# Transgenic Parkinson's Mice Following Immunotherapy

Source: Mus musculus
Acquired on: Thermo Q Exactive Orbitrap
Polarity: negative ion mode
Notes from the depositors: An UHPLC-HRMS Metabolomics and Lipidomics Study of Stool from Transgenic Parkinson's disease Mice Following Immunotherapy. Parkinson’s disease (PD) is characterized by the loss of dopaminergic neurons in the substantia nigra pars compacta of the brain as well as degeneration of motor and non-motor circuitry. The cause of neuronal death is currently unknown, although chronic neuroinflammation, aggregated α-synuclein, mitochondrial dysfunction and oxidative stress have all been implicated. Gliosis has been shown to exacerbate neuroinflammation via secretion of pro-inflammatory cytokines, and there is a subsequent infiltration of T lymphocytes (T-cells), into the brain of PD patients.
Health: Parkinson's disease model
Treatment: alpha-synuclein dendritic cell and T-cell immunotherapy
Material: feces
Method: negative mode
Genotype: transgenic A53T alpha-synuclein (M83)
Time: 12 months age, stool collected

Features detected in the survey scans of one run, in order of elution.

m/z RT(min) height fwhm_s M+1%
385.011 1.72 2.7e4 2 -
384.852 1.72 2.4e4 2 -
674.782 1.74 6.2e4 99 -
557.355 1.74 1.7e4 7 -
271.228 1.75 2.8e4 9 -
248.985 1.76 2.3e4 6 -
248.931 1.76 1.9e4 6 -
212.931 1.76 1.9e4 6 -
384.984 1.76 1.6e4 2 -
212.888 1.76 1.4e4 6 -
623.337 1.76 3.1e4 8 -
212.882 1.76 2.6e4 5 -
384.862 1.76 1.7e4 2 -
226.988 1.77 1.9e4 42 -
385.015 1.77 1.5e4 2 -
212.900 1.79 5.6e4 127 -
494.326 1.79 5.4e4 8 -
723.802 1.79 1.6e4 28 -
599.872 1.79 1.5e4 13 -
356.105 1.79 3.8e4 6 -
212.928 1.79 1.6e4 22 -
384.976 1.79 1.4e4 49 -
233.882 1.81 1.4e4 27 -
495.329 1.81 1.4e4 6 -
462.299 1.81 1.6e4 7 -
726.801 1.82 1.9e4 29 -
212.892 1.82 1.6e4 26 -
384.895 1.82 1.6e4 43 -
805.820 1.83 3.1e4 19 -
248.926 1.83 3.0e4 5 -
212.937 1.83 2.0e4 6 -
384.998 1.83 1.7e4 6 -
248.997 1.83 2.6e4 8 -
212.940 1.84 2.0e4 8 -
385.011 1.84 1.4e4 3 -
248.993 1.85 2.5e4 10 -
385.019 1.85 1.9e4 6 -
811.373 1.87 1.7e4 8 -
592.820 1.87 1.5e4 18 -
800.793 1.87 1.6e4 6 -
812.807 1.88 4.3e4 205 -
392.930 1.88 2.0e4 88 -
602.849 1.88 1.5e4 41 -
249.010 1.92 1.8e4 3 -
514.852 1.93 2.1e4 4 -
248.922 1.94 4.1e4 13 -
385.012 1.94 3.2e4 7 -
384.861 1.94 2.7e4 4 -
514.933 1.94 1.9e4 17 -
596.767 1.94 1.9e4 74 -
333.938 1.94 1.4e4 2 -
249.001 1.95 5.1e4 7 -
212.944 1.95 4.2e4 4 -
248.915 1.95 2.5e4 4 -
212.897 1.95 2.2e4 16 -
212.872 1.95 1.5e4 3 -
462.912 1.96 2.0e4 74 -
599.872 1.96 1.7e4 23 -
212.882 1.97 3.2e4 11 -
212.938 1.98 2.7e4 4 -
248.935 1.98 2.1e4 11 -
1095.767 1.98 1.4e4 6 -
212.877 2.00 3.5e4 2 -
248.994 2.00 3.0e4 4 -
356.105 2.00 4.1e4 3 -
514.852 2.00 2.1e4 2 -
590.801 2.00 1.4e4 8 -
271.228 2.02 1.7e4 13 -
248.928 2.04 2.3e4 12 -
212.884 2.04 1.9e4 5 -
226.969 2.04 1.4e4 5 -
1112.736 2.05 1.5e4 22 -
1210.743 2.06 1.4e4 20 -
249.004 2.07 3.7e4 3 -
385.019 2.07 2.4e4 3 -
572.852 2.08 1.5e4 59 -
212.902 2.08 4.3e4 48 -
212.897 2.08 2.1e4 6 -
356.105 2.09 6.5e4 2 -
226.990 2.09 2.0e4 48 -
514.933 2.11 1.8e4 5 -
248.935 2.11 1.6e4 9 -
212.897 2.16 1.9e4 21 -
615.900 2.16 1.4e4 33 -
590.801 2.16 1.4e4 18 -
1336.759 2.19 1.4e4 22 -
326.270 2.20 1.9e4 9 -
226.969 2.20 1.4e4 3 -
407.899 2.22 1.5e4 9 -
726.801 2.22 1.4e4 43 -
356.105 2.26 4.3e4 4 -
212.882 2.26 3.1e4 16 -
385.011 2.26 3.1e4 7 -
384.998 2.26 1.6e4 15 -
444.312 2.26 1.6e4 8 -
521.031 2.26 1.4e4 7 -
514.852 2.26 2.4e4 6 -
384.864 2.27 2.4e4 4 -
248.919 2.28 4.4e4 18 -
248.931 2.28 1.7e4 10 -
249.004 2.30 3.4e4 12 -
248.935 2.31 1.5e4 19 -
226.969 2.32 1.5e4 5 -
328.875 2.32 1.5e4 22 -
212.893 2.32 1.4e4 11 -
248.916 2.32 3.7e4 5 -
378.301 2.34 1.4e4 9 -
514.852 2.37 2.3e4 8 -
385.005 2.39 2.4e4 8 -
356.105 2.40 3.9e4 2 -
248.928 2.40 3.2e4 2 -
212.885 2.40 2.1e4 3 -
384.872 2.40 2.0e4 3 -
1225.725 2.40 1.7e4 70 63
248.989 2.40 1.6e4 4 -
212.925 2.41 2.4e4 79 -
248.996 2.41 3.7e4 8 -
212.939 2.41 2.4e4 9 -
386.822 2.41 1.7e4 121 -
226.943 2.41 1.5e4 6 -
212.880 2.43 2.0e4 5 -
1092.739 2.44 1.7e4 77 -
560.883 2.50 1.4e4 58 -
249.001 2.50 5.1e4 2 -
212.944 2.50 3.3e4 11 -
385.012 2.50 3.1e4 1 -
248.924 2.50 2.7e4 3 -
212.876 2.50 2.2e4 6 -
614.818 2.50 2.0e4 80 -
248.985 2.50 1.7e4 10 -
884.786 2.50 1.5e4 88 -
480.309 2.50 1.4e4 8 -
514.852 2.51 2.2e4 5 -
681.297 2.52 1.9e4 14 46
612.919 2.52 1.5e4 22 -
964.805 2.55 2.3e4 205 -
356.105 2.56 4.3e4 2 -
226.990 2.56 2.1e4 56 -
476.943 2.57 1.5e4 14 -
212.921 2.58 4.6e4 47 -
427.304 2.58 1.6e4 11 -
823.818 2.59 1.5e4 60 -
248.933 2.59 1.4e4 9 -
426.301 2.61 4.9e4 11 -
248.992 2.61 1.9e4 9 -
226.969 2.61 1.4e4 3 -
514.925 2.62 1.7e4 7 -
385.018 2.62 1.6e4 3 -
1042.815 2.64 1.7e4 76 -
303.233 2.65 2.3e4 10 -
212.897 2.65 2.1e4 14 -
352.286 2.67 2.6e4 9 -
248.921 2.67 3.8e4 5 -
384.859 2.67 2.8e4 3 -
248.915 2.69 2.0e4 3 -
599.872 2.70 1.7e4 15 -
954.770 2.71 3.5e4 174 -
356.105 2.71 3.2e4 2 -
386.273 2.71 2.2e4 9 -
248.927 2.71 2.3e4 4 -
248.989 2.73 2.0e4 2 -
508.877 2.73 1.4e4 21 -
514.852 2.75 2.3e4 4 -
248.994 2.77 3.5e4 2 -
248.922 2.78 4.5e4 3 -
249.003 2.78 3.8e4 6 -
384.862 2.78 3.0e4 3 -
385.016 2.78 2.4e4 2 -
385.000 2.78 2.3e4 2 -
212.944 2.78 2.3e4 2 -
248.913 2.78 1.5e4 4 -
226.969 2.80 1.4e4 6 -
964.740 2.82 4.4e4 2 -
1075.740 2.82 1.7e4 54 -
484.861 2.83 6.6e4 140 -
248.997 2.83 4.5e4 4 -
248.919 2.83 4.1e4 5 -
385.006 2.83 3.0e4 2 -
384.857 2.83 2.8e4 5 -
212.939 2.83 2.6e4 6 -
248.930 2.83 2.2e4 8 -
1090.747 2.83 2.0e4 156 -
384.877 2.83 1.6e4 10 -
248.989 2.83 1.5e4 4 -
819.795 2.84 1.7e4 69 -
932.776 2.84 1.5e4 58 -
1496.671 2.84 1.5e4 32 -
727.803 2.85 2.3e4 49 -
212.941 2.85 1.9e4 16 -
356.105 2.86 2.8e4 4 -
493.145 2.86 2.0e4 9 -
648.845 2.86 1.5e4 8 -
383.855 2.86 1.4e4 78 -
385.020 2.86 1.5e4 4 -
733.823 2.87 2.5e4 30 -
385.011 2.87 2.4e4 6 -
1112.736 2.87 1.4e4 68 -
492.144 2.88 6.4e4 10 -
392.317 2.88 4.8e4 11 -
514.852 2.88 2.5e4 5 -
664.820 2.88 2.3e4 11 -
840.787 2.88 1.5e4 38 -
379.158 2.88 5.1e4 10 -
628.118 2.88 3.2e4 8 35
582.377 2.88 2.6e4 9 -
248.993 2.88 1.9e4 4 -
1246.711 2.88 1.4e4 9 -
424.156 2.89 2.3e4 8 -
478.844 2.89 2.2e4 23 -
248.931 2.89 1.8e4 4 -
696.858 2.89 1.7e4 146 -
248.985 2.89 1.6e4 17 -
805.789 2.90 2.5e4 18 -
476.149 2.90 1.6e4 9 -
594.837 2.90 1.6e4 30 -
416.873 2.90 1.8e4 122 -
863.780 2.90 1.6e4 44 -
393.321 2.90 1.6e4 8 -
620.835 2.91 2.8e4 99 -
748.810 2.91 1.4e4 6 -
464.878 2.92 1.4e4 31 -
485.862 2.94 1.5e4 10 -
750.794 2.94 1.5e4 3 -
1460.702 2.96 2.3e4 69 -
385.018 2.96 1.8e4 3 -
248.915 2.97 1.8e4 2 -
248.935 2.98 1.7e4 6 -
1042.815 2.98 1.6e4 79 -
212.921 2.99 3.7e4 49 -
212.897 3.00 1.6e4 25 -
628.874 3.00 3.1e4 203 -
356.105 3.01 2.1e4 2 -
385.005 3.02 2.3e4 9 -
248.996 3.02 3.4e4 7 -
212.902 3.02 3.2e4 36 -
248.928 3.02 2.5e4 4 -
384.873 3.02 1.7e4 4 -
248.985 3.02 1.5e4 4 -
249.004 3.04 2.6e4 5 -
384.860 3.04 2.6e4 8 -
385.020 3.04 1.6e4 3 -
212.945 3.04 1.4e4 6 -
248.989 3.05 2.1e4 7 -
592.821 3.05 1.4e4 27 -
384.991 3.05 1.4e4 3 -
464.314 3.06 2.5e4 9 -
248.923 3.08 3.9e4 5 -
1189.754 3.08 2.3e4 84 -
1075.741 3.08 1.6e4 11 -
514.925 3.09 1.6e4 2 -
249.007 3.09 1.6e4 6 -
1325.729 3.10 1.4e4 14 -
212.881 3.12 2.7e4 16 -
384.863 3.12 2.7e4 5 -
1110.738 3.13 1.9e4 178 -
248.906 3.14 1.6e4 4 -
248.935 3.14 1.4e4 8 -
586.903 3.16 1.4e4 59 -
354.301 3.18 3.3e4 9 -
466.330 3.18 1.6e4 8 -
373.261 3.19 1.5e4 10 -
212.896 3.20 1.8e4 10 -
248.985 3.20 1.8e4 16 -
1122.769 3.20 1.4e4 4 -
385.020 3.21 2.1e4 6 -
226.942 3.21 1.4e4 24 -
764.848 3.22 2.6e4 244 -
328.875 3.22 1.4e4 40 -
226.969 3.22 1.6e4 5 -
502.965 3.23 1.7e4 25 -
1214.761 3.23 1.4e4 41 -
412.289 3.24 3.4e4 9 -
384.870 3.24 1.8e4 2 -
212.942 3.24 1.9e4 2 -
249.001 3.27 5.4e4 16 -
650.366 3.27 5.0e4 9 35
385.013 3.27 3.5e4 16 -
212.944 3.27 2.6e4 23 -
521.031 3.27 2.0e4 8 -
248.993 3.29 2.2e4 6 -
212.881 3.29 2.0e4 12 -
384.998 3.29 1.4e4 6 -
522.356 3.29 2.4e4 10 -
248.916 3.31 3.6e4 16 -
356.105 3.31 3.2e4 2 -
384.825 3.33 2.8e4 17 -
249.016 3.33 2.4e4 3 -
378.301 3.35 1.6e4 13 -
248.903 3.36 1.9e4 7 -
385.005 3.37 1.9e4 6 -
248.907 3.37 1.7e4 7 -
327.901 3.39 1.6e4 19 -
248.997 3.39 4.6e4 7 -
212.940 3.39 2.2e4 3 -
900.823 3.41 2.2e4 202 -
249.006 3.41 2.6e4 3 -
248.926 3.43 3.1e4 4 -
212.882 3.43 1.8e4 13 -
1075.741 3.43 1.4e4 29 -
514.852 3.45 2.5e4 7 -
384.870 3.45 2.0e4 7 -
248.989 3.45 1.9e4 5 -
356.105 3.46 2.8e4 1 -
467.327 3.48 1.6e4 10 -
212.921 3.48 3.3e4 18 -
212.896 3.49 1.4e4 14 -
248.992 3.50 2.0e4 9 -
212.943 3.52 2.0e4 2 -
514.852 3.54 2.3e4 5 -
947.785 3.55 1.4e4 14 -
384.874 3.56 1.8e4 8 -
248.989 3.56 1.5e4 5 -
248.985 3.57 1.5e4 11 -
476.943 3.58 1.7e4 58 -
356.105 3.61 2.0e4 2 -
248.904 3.62 1.7e4 9 -
248.920 3.63 4.8e4 5 -
212.878 3.63 2.0e4 12 -
248.999 3.64 3.6e4 9 -
248.925 3.65 3.3e4 2 -
226.990 3.65 2.1e4 24 -
248.931 3.65 1.6e4 6 -
385.019 3.67 2.9e4 5 -
249.013 3.67 2.1e4 4 -
514.925 3.68 1.4e4 2 -
212.921 3.69 3.0e4 11 -
248.996 3.69 2.3e4 2 -
384.864 3.69 2.0e4 4 -
299.259 3.71 1.6e4 14 -
399.276 3.72 2.5e4 9 -
248.990 3.73 2.2e4 9 -
384.849 3.74 2.5e4 4 -
514.852 3.74 2.2e4 4 -
697.205 3.74 1.5e4 21 -
248.924 3.75 3.8e4 2 -
384.863 3.75 2.6e4 6 -
212.882 3.75 2.3e4 5 -
384.999 3.75 2.2e4 2 -
385.013 3.76 2.7e4 11 -
877.838 3.76 1.4e4 20 -
248.921 3.76 5.1e4 9 -
380.317 3.76 4.7e4 9 30
356.105 3.76 2.7e4 2 -
871.821 3.76 1.6e4 21 -
248.995 3.77 3.9e4 3 -
212.921 3.77 2.7e4 17 -
212.938 3.77 1.8e4 6 -
521.020 3.77 1.5e4 4 -
248.927 3.78 2.0e4 5 -
384.873 3.78 1.4e4 4 -
1208.746 3.78 2.2e4 72 -
249.004 3.79 3.7e4 4 -
385.019 3.79 2.4e4 9 -
1496.671 3.80 1.5e4 39 -
502.965 3.81 1.6e4 38 -
212.902 3.82 2.1e4 11 -
226.969 3.82 1.4e4 5 -
248.917 3.82 4.0e4 5 -
528.871 3.82 1.4e4 18 -
1472.733 3.84 1.4e4 18 -
312.172 3.84 1.6e4 97 -
662.849 3.85 2.0e4 42 -
596.892 3.85 2.0e4 152 -
521.029 3.88 1.4e4 3 -
212.922 3.89 2.5e4 35 -
947.785 3.89 1.6e4 38 -
212.897 3.89 1.4e4 14 -
1053.780 3.89 3.2e4 181 -
248.997 3.90 4.1e4 5 -
248.927 3.90 3.3e4 4 -
385.005 3.90 2.9e4 5 -
384.872 3.90 2.2e4 3 -
248.990 3.90 2.0e4 6 -
383.855 3.91 1.8e4 24 -
614.819 3.91 1.4e4 3 -
1072.770 3.91 4.4e4 148 -
369.320 3.91 3.8e4 8 -
384.997 3.91 1.4e4 3 -
248.923 3.92 3.8e4 6 -
356.105 3.92 3.2e4 2 -
514.852 3.92 2.8e4 12 -
384.864 3.92 2.7e4 5 -
1095.767 3.93 2.3e4 12 -
416.872 3.93 1.4e4 10 -
604.119 3.93 5.3e4 9 -
1360.697 3.93 2.9e4 151 -
1076.767 3.93 2.4e4 145 -
1100.780 3.93 2.0e4 83 -
740.094 3.93 1.8e4 8 -
884.786 3.93 1.8e4 16 -
719.859 3.93 1.4e4 25 -
1324.726 3.94 4.2e4 208 -
672.834 3.94 2.6e4 10 -
452.149 3.94 2.1e4 10 -
445.876 3.94 2.1e4 12 -
249.013 3.94 2.0e4 9 -
594.836 3.94 2.0e4 12 -
298.957 3.94 1.7e4 24 -
840.787 3.94 1.6e4 39 -
730.812 3.94 3.6e4 10 -
